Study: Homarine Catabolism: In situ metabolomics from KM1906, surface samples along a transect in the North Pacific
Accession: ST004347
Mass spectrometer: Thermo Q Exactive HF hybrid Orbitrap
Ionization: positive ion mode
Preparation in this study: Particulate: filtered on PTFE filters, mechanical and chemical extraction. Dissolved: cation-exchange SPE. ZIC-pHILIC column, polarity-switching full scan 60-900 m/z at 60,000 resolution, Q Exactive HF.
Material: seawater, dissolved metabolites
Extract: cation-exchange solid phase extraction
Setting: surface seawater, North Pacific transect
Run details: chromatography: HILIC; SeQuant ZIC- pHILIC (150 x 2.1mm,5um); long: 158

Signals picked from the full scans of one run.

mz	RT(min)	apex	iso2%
143.040	18.70	1.0e5	-
112.062	18.88	1.3e5	-
75.056	18.90	2.3e5	-
100.076	18.90	2.2e5	-
75.056	18.95	2.3e5	-
400.888	18.99	1.4e5	-
100.076	19.01	2.1e5	-
92.038	19.01	2.0e5	-
75.056	19.07	2.4e5	-
123.041	19.10	2.7e5	-
100.076	19.12	2.1e5	-
92.038	19.43	1.9e5	-
75.056	19.57	2.5e5	-
98.072	19.57	2.2e5	-
123.041	19.84	2.5e5	-
98.072	19.89	2.5e5	-
130.159	19.90	1.4e5	-
124.087	20.01	2.0e5	-
72.082	20.23	1.8e5	-
112.062	20.25	1.2e5	-
114.092	20.28	5.4e5	-
259.148	20.30	3.2e5	-
100.076	20.30	2.1e5	-
72.081	20.30	1.7e5	-
96.958	20.30	1.1e5	-
137.984	20.33	1.7e5	-
75.056	20.34	2.6e5	-
75.101	20.34	1.4e5	-
62.061	20.36	3.0e5	-
142.948	20.45	1.3e5	-
203.956	20.45	1.3e5	-
100.113	20.48	1.2e5	-
119.069	20.50	1.9e5	-
75.056	20.56	2.6e5	-
62.061	20.65	3.1e5	-
62.061	20.81	2.9e5	-
75.056	20.83	2.7e5	-
123.041	20.83	2.2e5	-
130.159	20.95	1.3e5	-
100.076	20.98	2.0e5	-
61.040	21.00	5.4e5	-
162.929	21.00	2.3e5	-
112.062	21.14	1.4e5	-
75.056	21.15	2.5e5	-
119.069	21.20	2.1e5	-
164.930	21.22	1.4e5	-
118.066	21.26	2.4e6	-
181.939	21.29	1.2e5	-
186.944	21.42	1.2e5	-
143.040	21.43	1.6e5	-
268.894	21.49	1.9e5	-
130.159	21.60	1.2e5	-
75.056	21.63	2.4e5	-
250.892	21.71	1.4e5	-
358.919	21.76	1.2e5	-
236.072	21.79	9.8e4	-
274.911	21.82	8.7e5	-
610.866	21.82	1.5e5	-
486.866	21.82	1.4e5	-
424.865	21.82	1.2e5	-
130.159	21.83	1.5e5	-
228.069	21.85	5.1e5	-
526.884	21.85	2.8e5	-
380.875	21.85	2.1e5	-
274.937	21.85	1.1e5	-
548.866	21.87	1.8e5	-
464.884	21.87	1.8e5	-
380.901	21.88	2.5e5	-
446.847	21.88	1.9e5	-
402.883	21.88	1.7e5	-
245.096	21.88	1.7e5	-
716.831	21.88	1.4e5	-
694.849	21.90	1.3e5	-
